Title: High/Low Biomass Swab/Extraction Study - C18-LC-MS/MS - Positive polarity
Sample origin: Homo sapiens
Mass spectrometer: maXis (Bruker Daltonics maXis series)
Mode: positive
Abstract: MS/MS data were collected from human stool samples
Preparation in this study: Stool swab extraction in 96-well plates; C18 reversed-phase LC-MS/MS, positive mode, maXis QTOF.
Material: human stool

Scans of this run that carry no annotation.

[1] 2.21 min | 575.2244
[261.110,93] | [276.934,25] | [337.104,76] | [365.134,100] | [366.140,41] | [372.932,25] | [382.048,29] | [452.540,28] | [462.448,28] | [498.571,30]

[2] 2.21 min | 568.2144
[163.074,39] | [172.095,70] | [254.098,60] | [254.128,49] | [295.249,45] | [337.107,100] | [357.105,53] | [365.133,78] | [386.202,40] | [465.467,44]

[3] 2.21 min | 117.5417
[109.029,67] | [114.043,27] | [115.053,100]

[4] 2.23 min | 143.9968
[84.960,39] | [88.988,40] | [102.012,56] | [102.984,53] | [121.961,39] | [125.984,100] | [127.111,40] | [132.060,55] | [137.107,45] | [144.000,84]

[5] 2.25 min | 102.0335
[79.017,77] | [84.961,15] | [87.990,14] | [88.023,100] | [90.019,17] | [90.993,8] | [91.026,29] | [91.041,7] | [97.028,65] | [100.026,14]

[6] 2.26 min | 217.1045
[101.061,25] | [105.034,58] | [160.986,26] | [161.095,27] | [192.949,27] | [195.049,53] | [197.019,30] | [204.055,73] | [207.059,56] | [217.105,100]

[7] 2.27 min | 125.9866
[84.121,22] | [84.960,100] | [102.970,32] | [115.026,30] | [125.988,40]

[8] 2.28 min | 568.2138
[179.044,14] | [251.120,16] | [268.040,14] | [337.105,100] | [346.796,13] | [359.412,13] | [365.131,14] | [395.482,13] | [481.085,13] | [491.071,13]

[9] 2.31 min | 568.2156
[251.139,20] | [254.100,29] | [292.054,18] | [297.244,23] | [337.105,100] | [365.135,35] | [424.065,18] | [508.099,20] | [510.508,18] | [525.946,18]

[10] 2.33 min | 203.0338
[101.061,73] | [105.030,51] | [110.105,51] | [113.966,76] | [130.087,98] | [143.995,99] | [144.100,55] | [146.074,56] | [160.984,100] | [193.114,52]

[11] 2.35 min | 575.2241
[218.011,20] | [261.108,42] | [271.027,19] | [295.191,18] | [337.105,100] | [339.104,20] | [365.140,77] | [366.143,28] | [371.095,19] | [562.522,19]

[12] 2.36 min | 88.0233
[85.760,100]

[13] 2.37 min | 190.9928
[105.034,27] | [125.982,23] | [128.115,20] | [130.084,42] | [131.068,18] | [133.974,19] | [139.982,23] | [167.977,100] | [168.975,41] | [180.061,22]

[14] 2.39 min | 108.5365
[80.945,71] | [87.004,87] | [97.027,91] | [99.014,100] | [106.029,93]

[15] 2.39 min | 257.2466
[121.080,41] | [133.083,47] | [158.056,43] | [160.988,48] | [163.073,41] | [171.136,39] | [189.049,50] | [212.069,39] | [233.078,46] | [257.247,100]

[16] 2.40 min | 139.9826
[82.027,58] | [83.021,39] | [97.066,37] | [116.970,38] | [121.917,22] | [121.968,35] | [135.012,52] | [135.052,66] | [139.983,100]

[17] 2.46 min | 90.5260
[79.016,27] | [80.110,6] | [88.023,100] | [88.041,22] | [88.074,5] | [89.005,14]

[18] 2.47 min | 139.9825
[81.071,35] | [82.025,41] | [95.086,40] | [97.957,37] | [98.959,40] | [122.021,44] | [126.047,34] | [137.035,52] | [138.042,38] | [139.983,100]

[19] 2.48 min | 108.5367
[87.006,100] | [97.029,96]

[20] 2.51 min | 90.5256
[74.972,27] | [76.979,40] | [79.019,40] | [87.006,31] | [88.023,100] | [88.044,15]

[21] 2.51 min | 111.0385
[87.002,79] | [88.021,100] | [97.029,100] | [99.015,100] | [102.030,31]

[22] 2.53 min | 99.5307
[82.013,42] | [87.885,38] | [88.005,42] | [88.022,54] | [97.030,100] | [97.992,47]

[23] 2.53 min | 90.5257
[85.048,51] | [86.015,60] | [87.995,21] | [88.021,100]

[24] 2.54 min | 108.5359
[87.002,100] | [96.007,40] | [97.029,41] | [97.062,10] | [97.988,43] | [99.012,50] | [103.994,54]

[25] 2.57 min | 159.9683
[95.088,48] | [97.971,96] | [120.035,47] | [125.006,49] | [125.099,48] | [125.957,61] | [139.985,48] | [141.961,52] | [150.056,67] | [159.969,100]

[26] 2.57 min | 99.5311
[79.014,100] | [88.021,93] | [97.030,95]

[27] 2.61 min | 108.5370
[93.055,73] | [97.029,100] | [97.992,75] | [106.033,77] | [106.134,25]

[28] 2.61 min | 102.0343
[78.885,10] | [78.922,12] | [79.018,67] | [84.960,9] | [87.988,12] | [88.001,9] | [88.023,100] | [91.028,10] | [97.028,33] | [100.033,23]

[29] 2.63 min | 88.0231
[84.965,100] | [85.519,75]

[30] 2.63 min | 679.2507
[214.983,8] | [337.106,57] | [338.107,10] | [365.137,100] | [365.191,8] | [366.084,8] | [366.136,32] | [400.846,8] | [413.010,8] | [488.334,8]

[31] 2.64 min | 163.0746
[105.034,30] | [115.964,31] | [121.974,31] | [127.957,43] | [139.983,100] | [140.989,25] | [151.052,32] | [151.071,27] | [152.045,28] | [156.995,34]

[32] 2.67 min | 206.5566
[105.033,100] | [125.984,32] | [155.103,23] | [158.014,32] | [160.991,68] | [183.986,37] | [191.056,26] | [195.051,44] | [197.016,30] | [204.134,27]

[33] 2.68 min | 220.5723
[105.035,100] | [144.001,60] | [146.082,57] | [148.100,54] | [162.005,98] | [178.948,52] | [180.006,59] | [201.066,54] | [211.069,55] | [215.024,89]

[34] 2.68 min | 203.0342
[97.994,50] | [102.968,36] | [116.004,44] | [125.050,41] | [130.088,37] | [132.017,41] | [138.969,45] | [143.995,75] | [162.008,100] | [170.113,44]

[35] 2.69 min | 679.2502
[195.034,8] | [337.106,96] | [337.232,6] | [338.105,15] | [357.736,6] | [365.136,100] | [366.139,32] | [367.129,6] | [455.145,11] | [670.736,7]

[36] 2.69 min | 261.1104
[113.062,36] | [201.015,32] | [208.142,31] | [210.134,32] | [210.768,28] | [236.992,30] | [237.963,29] | [242.088,35] | [248.173,31] | [261.114,100]

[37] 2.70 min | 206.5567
[84.963,35] | [105.033,100] | [125.984,64] | [149.023,45] | [150.988,35] | [167.023,37] | [188.048,36] | [194.113,45] | [195.047,38] | [205.055,43]

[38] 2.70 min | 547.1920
[233.076,14] | [234.093,8] | [255.045,8] | [274.040,9] | [336.328,10] | [337.104,100] | [338.105,17] | [365.909,8] | [387.070,9] | [513.549,8]

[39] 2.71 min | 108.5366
[79.016,48] | [96.009,100] | [97.992,44] | [100.020,52] | [106.032,75]

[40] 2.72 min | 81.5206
[79.019,100]

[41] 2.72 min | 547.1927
[233.076,16] | [234.088,10] | [293.966,9] | [313.964,9] | [320.999,9] | [337.107,100] | [338.107,29] | [338.149,11] | [348.976,13] | [526.997,20]

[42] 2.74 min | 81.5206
[79.017,100] | [80.016,18]

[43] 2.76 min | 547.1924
[179.001,9] | [233.075,32] | [248.822,9] | [337.105,100] | [338.108,27] | [363.884,9] | [435.093,9] | [500.477,10] | [507.512,10] | [509.134,11]

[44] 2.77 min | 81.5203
[79.020,100]

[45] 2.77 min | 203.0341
[98.987,30] | [101.061,49] | [105.036,28] | [126.970,26] | [143.995,49] | [162.007,100] | [163.018,48] | [186.961,32] | [187.057,31] | [198.142,69]

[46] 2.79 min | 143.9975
[80.011,65] | [84.958,99] | [97.099,51] | [98.105,48] | [103.051,50] | [104.012,97] | [120.980,100] | [122.020,72] | [132.049,78] | [143.999,74]

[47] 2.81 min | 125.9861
[84.960,100] | [85.971,32] | [97.990,38] | [102.968,30] | [124.054,50]

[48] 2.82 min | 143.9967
[84.961,100] | [97.992,43] | [98.101,46] | [118.037,47] | [120.026,48] | [121.970,72] | [122.016,85] | [124.957,47] | [125.981,47] | [143.996,47]

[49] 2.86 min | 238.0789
[85.101,19] | [130.048,20] | [133.094,18] | [163.076,65] | [169.057,17] | [178.045,18] | [213.034,23] | [217.160,23] | [229.074,22] | [238.081,100]

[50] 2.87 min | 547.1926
[106.041,9] | [233.079,14] | [238.076,19] | [268.118,10] | [303.065,8] | [337.103,100] | [338.109,22] | [339.110,14] | [491.048,10] | [504.993,9]

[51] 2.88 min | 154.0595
[105.034,3] | [115.034,3] | [124.988,3] | [127.038,15] | [128.039,3] | [132.047,3] | [133.049,3] | [141.051,4] | [151.037,5] | [154.059,100]

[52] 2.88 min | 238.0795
[86.109,25] | [105.033,28] | [111.037,26] | [153.042,25] | [163.079,40] | [164.084,24] | [172.988,24] | [186.011,25] | [216.967,25] | [238.077,100]

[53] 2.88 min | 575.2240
[222.988,20] | [261.103,30] | [295.078,17] | [337.103,100] | [338.110,29] | [365.137,97] | [366.139,35] | [434.055,17] | [459.102,18] | [563.626,20]

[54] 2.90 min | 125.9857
[79.020,56] | [84.960,100] | [88.025,59] | [95.022,29] | [97.028,9] | [120.002,67] | [125.984,39]

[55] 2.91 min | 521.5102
[197.007,58] | [257.241,74] | [273.021,62] | [357.943,65] | [365.132,93] | [378.118,68] | [498.488,81] | [507.500,100] | [509.516,66] | [519.609,72]

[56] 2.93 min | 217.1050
[98.943,23] | [105.032,43] | [141.098,18] | [160.990,25] | [195.050,29] | [196.035,18] | [197.006,24] | [204.053,28] | [215.036,18] | [217.104,100]

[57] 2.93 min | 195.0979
[87.043,48] | [125.963,66] | [136.071,46] | [149.969,60] | [153.064,49] | [163.011,47] | [163.067,52] | [177.112,94] | [187.076,69] | [195.098,100]

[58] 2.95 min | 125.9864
[84.961,100] | [98.959,57] | [102.972,43] | [106.084,27] | [111.992,11] | [124.052,67] | [124.105,9]

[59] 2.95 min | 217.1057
[105.032,36] | [106.036,21] | [151.977,15] | [160.990,16] | [173.108,15] | [175.942,15] | [195.047,29] | [197.016,25] | [204.058,32] | [217.105,100]

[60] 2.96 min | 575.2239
[261.040,34] | [261.111,69] | [280.213,42] | [290.035,30] | [337.105,63] | [337.211,31] | [365.140,100] | [366.164,34] | [404.944,33] | [447.483,39]

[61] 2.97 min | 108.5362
[79.016,56] | [81.069,47] | [86.009,53] | [87.007,100] | [92.051,39] | [97.028,57] | [97.992,54] | [98.012,60] | [106.031,83] | [107.024,68]

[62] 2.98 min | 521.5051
[163.078,61] | [205.015,61] | [301.096,61] | [337.104,85] | [338.112,62] | [345.039,60] | [498.485,100] | [507.498,74] | [508.533,72] | [511.007,66]

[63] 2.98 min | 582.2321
[172.095,10] | [186.113,17] | [234.081,11] | [268.114,17] | [277.103,10] | [332.691,10] | [337.106,100] | [337.170,12] | [358.952,10] | [523.559,11]

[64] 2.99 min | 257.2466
[105.034,72] | [106.039,37] | [106.066,39] | [125.130,36] | [187.027,38] | [205.183,46] | [232.026,42] | [239.127,43] | [239.146,45] | [257.247,100]

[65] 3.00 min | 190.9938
[87.043,32] | [98.953,24] | [105.034,37] | [111.085,30] | [130.082,45] | [140.949,25] | [154.967,35] | [158.076,25] | [166.965,30] | [167.977,100]

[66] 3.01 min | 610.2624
[103.053,60] | [278.070,42] | [295.184,44] | [337.091,81] | [365.136,100] | [366.129,66] | [442.492,50] | [480.379,49] | [551.299,46] | [561.094,45]

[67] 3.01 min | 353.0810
[195.134,79] | [197.012,69] | [199.058,71] | [223.140,75] | [268.060,86] | [285.166,74] | [313.061,75] | [313.221,74] | [345.168,83] | [351.216,100]

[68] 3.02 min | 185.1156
[98.963,22] | [101.045,33] | [127.093,31] | [143.997,36] | [161.075,26] | [162.006,36] | [163.114,30] | [168.112,23] | [181.152,26] | [185.114,100]

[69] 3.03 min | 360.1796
[105.035,14] | [106.039,13] | [163.076,100] | [164.079,15] | [172.095,14] | [233.121,17] | [242.091,15] | [272.098,13] | [300.206,14] | [343.152,20]

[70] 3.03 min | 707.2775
[154.922,34] | [220.936,26] | [365.134,100] | [366.136,28] | [409.060,46] | [471.492,28] | [508.278,28] | [521.133,27] | [609.297,33] | [657.140,26]

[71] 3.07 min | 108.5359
[86.006,72] | [87.003,73] | [88.020,53] | [97.030,100] | [99.972,35] | [106.035,38]

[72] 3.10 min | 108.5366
[77.998,91] | [87.004,100] | [95.904,95] | [96.005,57]

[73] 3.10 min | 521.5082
[164.074,63] | [226.999,66] | [337.108,62] | [338.124,61] | [420.070,61] | [465.261,58] | [498.485,71] | [498.993,62] | [507.495,100] | [510.059,58]

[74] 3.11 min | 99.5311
[88.024,100] | [97.027,86] | [98.018,86]

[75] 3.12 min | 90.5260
[74.979,41] | [79.019,68] | [80.032,46] | [88.022,100]

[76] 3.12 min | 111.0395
[79.022,28] | [82.020,21] | [87.002,50] | [88.024,100] | [90.008,27] | [97.029,72] | [98.004,17] | [99.011,22] | [109.027,24] | [109.099,15]

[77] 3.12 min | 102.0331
[78.991,9] | [79.018,52] | [82.020,8] | [84.961,17] | [88.023,100] | [89.026,12] | [90.952,10] | [92.913,7] | [95.031,12] | [97.031,41]

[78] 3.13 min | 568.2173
[251.125,38] | [273.964,21] | [337.105,100] | [356.144,27] | [365.132,22] | [366.139,22] | [415.778,23] | [462.012,29] | [518.997,22] | [526.493,21]

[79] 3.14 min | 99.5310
[79.018,9] | [88.021,77] | [97.028,100]

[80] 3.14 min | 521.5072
[113.057,50] | [262.967,45] | [263.086,49] | [311.197,46] | [333.155,52] | [337.107,100] | [361.941,50] | [365.146,80] | [459.128,48] | [507.497,50]

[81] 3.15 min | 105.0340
[77.040,26] | [80.985,58] | [93.024,51] | [105.032,100]

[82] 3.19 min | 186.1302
[84.958,79] | [123.121,57] | [128.025,63] | [143.995,100] | [145.111,62] | [151.076,68] | [163.118,90] | [167.033,54] | [181.123,59] | [181.154,72]

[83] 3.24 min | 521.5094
[150.974,43] | [194.074,40] | [241.084,41] | [321.124,45] | [337.109,65] | [339.980,41] | [362.116,40] | [417.072,60] | [498.490,100] | [498.989,62]

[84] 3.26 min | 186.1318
[99.062,48] | [105.035,25] | [127.097,29] | [135.006,27] | [161.095,28] | [162.014,26] | [163.115,100] | [165.058,25] | [175.110,31] | [186.135,36]

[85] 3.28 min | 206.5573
[94.009,24] | [105.035,43] | [106.035,25] | [160.991,37] | [166.097,24] | [173.119,25] | [175.068,31] | [178.061,31] | [195.049,100] | [197.016,26]

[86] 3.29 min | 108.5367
[88.022,76] | [95.017,67] | [96.011,100] | [97.030,72] | [97.994,81]

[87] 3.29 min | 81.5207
[79.018,100] | [79.522,10]

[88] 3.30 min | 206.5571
[105.034,100] | [160.921,30] | [160.992,47] | [178.148,55] | [179.004,30] | [180.019,31] | [189.006,31] | [195.048,97] | [196.113,40] | [205.049,45]

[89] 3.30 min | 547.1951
[233.077,15] | [337.105,100] | [337.159,9] | [338.110,17] | [339.104,14] | [405.156,8] | [471.039,8] | [501.172,11] | [512.361,8] | [537.909,9]

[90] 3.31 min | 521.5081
[149.059,46] | [251.129,56] | [337.103,100] | [338.110,36] | [340.982,38] | [341.234,36] | [365.136,41] | [474.467,41] | [507.466,40] | [510.003,40]

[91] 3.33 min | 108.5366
[87.004,97] | [97.028,97] | [97.996,64] | [106.033,100]

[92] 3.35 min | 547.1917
[233.080,16] | [336.936,4] | [337.006,5] | [337.106,100] | [338.107,20] | [339.102,9] | [365.133,8] | [526.992,4]

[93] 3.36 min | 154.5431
[105.033,100] | [106.037,32] | [109.110,39] | [113.973,37] | [119.002,34] | [119.056,30] | [137.109,52] | [143.057,43] | [144.048,41] | [152.038,39]

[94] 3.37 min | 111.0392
[79.016,29] | [86.989,30] | [87.004,67] | [88.022,100] | [90.948,26] | [97.025,49] | [99.012,38] | [100.010,34] | [104.128,28] | [109.039,43]

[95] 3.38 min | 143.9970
[84.960,100] | [91.027,71] | [102.030,65] | [104.008,90] | [111.039,88] | [128.022,60] | [131.962,61] | [132.037,61] | [133.038,70] | [143.996,82]

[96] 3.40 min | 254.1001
[95.082,42] | [112.047,40] | [134.941,40] | [172.094,84] | [172.131,44] | [213.935,37] | [237.911,47] | [244.143,38] | [247.094,35] | [254.103,100]

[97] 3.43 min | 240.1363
[105.032,46] | [117.089,100] | [141.093,48] | [160.986,51] | [163.073,78] | [175.207,48] | [183.140,48] | [195.049,45] | [211.089,54] | [219.075,61]

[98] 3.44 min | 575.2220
[178.913,24] | [233.082,34] | [261.111,40] | [282.858,32] | [305.180,24] | [337.106,59] | [338.105,34] | [365.141,100] | [366.139,55] | [457.876,34]

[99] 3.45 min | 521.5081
[105.039,50] | [273.048,42] | [365.138,60] | [442.019,41] | [467.146,38] | [489.556,37] | [496.185,38] | [498.498,100] | [507.495,65] | [512.257,38]

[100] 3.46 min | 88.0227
[75.224,100] | [79.020,36] | [79.278,5] | [79.709,29] | [86.506,58] | [88.021,74]

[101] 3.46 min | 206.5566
[81.035,49] | [84.958,57] | [105.033,98] | [160.989,48] | [179.010,57] | [185.997,48] | [191.045,60] | [195.048,100] | [197.007,49] | [204.054,44]

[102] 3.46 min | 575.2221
[199.072,14] | [261.111,35] | [287.009,15] | [304.118,16] | [337.106,41] | [365.135,100] | [366.135,21] | [367.130,19] | [573.557,15] | [573.676,16]

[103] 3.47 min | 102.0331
[78.891,13] | [79.018,37] | [80.019,19] | [82.022,17] | [84.969,17] | [88.024,100] | [88.115,8] | [91.033,21] | [97.027,49] | [99.942,8]

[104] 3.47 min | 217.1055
[105.033,100] | [126.985,24] | [141.093,23] | [158.075,24] | [160.988,43] | [161.997,25] | [179.000,34] | [195.053,94] | [204.054,25] | [217.106,95]

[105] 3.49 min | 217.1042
[87.043,20] | [105.032,40] | [129.982,18] | [135.973,19] | [160.985,22] | [195.049,53] | [204.051,17] | [205.058,23] | [206.092,23] | [217.102,100]

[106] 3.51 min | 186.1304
[127.093,55] | [143.996,30] | [145.015,23] | [162.058,22] | [163.113,100] | [164.121,22] | [165.055,24] | [167.106,39] | [181.122,54] | [186.131,55]

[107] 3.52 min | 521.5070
[225.015,46] | [279.075,38] | [337.100,41] | [434.026,40] | [434.971,42] | [445.168,39] | [487.188,39] | [498.490,100] | [499.495,44] | [508.002,44]

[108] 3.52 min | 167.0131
[84.959,100] | [109.068,51] | [119.006,53] | [124.092,58] | [125.988,56] | [144.003,41] | [145.038,50] | [149.967,92] | [152.038,49] | [155.048,40]

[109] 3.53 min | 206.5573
[105.035,100] | [138.985,56] | [147.083,50] | [153.128,54] | [173.024,51] | [187.013,52] | [189.104,59] | [190.095,51] | [195.046,85] | [204.055,53]

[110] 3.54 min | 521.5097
[150.929,64] | [166.061,78] | [277.146,67] | [337.106,71] | [364.313,72] | [366.148,61] | [486.306,81] | [486.556,76] | [507.502,100] | [519.006,73]

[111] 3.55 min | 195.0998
[89.062,72] | [97.996,41] | [127.039,45] | [127.122,41] | [136.076,40] | [136.935,40] | [141.001,41] | [153.950,54] | [176.056,44] | [195.103,100]

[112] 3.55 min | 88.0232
[86.999,100]

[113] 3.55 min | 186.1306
[84.959,58] | [85.068,33] | [105.035,30] | [126.994,31] | [128.101,32] | [145.104,49] | [146.031,34] | [162.007,30] | [163.113,100] | [171.076,31]

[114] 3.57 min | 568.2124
[105.034,47] | [172.098,62] | [261.104,40] | [313.052,43] | [334.089,44] | [337.107,100] | [399.148,41] | [417.442,43] | [507.328,42] | [559.503,49]

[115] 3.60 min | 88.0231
[88.020,100]

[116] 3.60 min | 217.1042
[105.035,21] | [113.074,22] | [117.052,21] | [160.990,37] | [179.004,30] | [195.049,77] | [197.007,38] | [204.052,33] | [215.021,28] | [217.105,100]

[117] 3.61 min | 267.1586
[125.133,36] | [169.960,35] | [172.097,31] | [196.988,32] | [209.075,45] | [237.075,33] | [241.164,31] | [249.173,31] | [263.077,33] | [267.156,100]

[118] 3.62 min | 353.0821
[151.096,36] | [163.074,38] | [171.063,35] | [228.115,36] | [254.017,39] | [274.982,37] | [295.044,80] | [313.217,37] | [314.098,36] | [351.205,100]
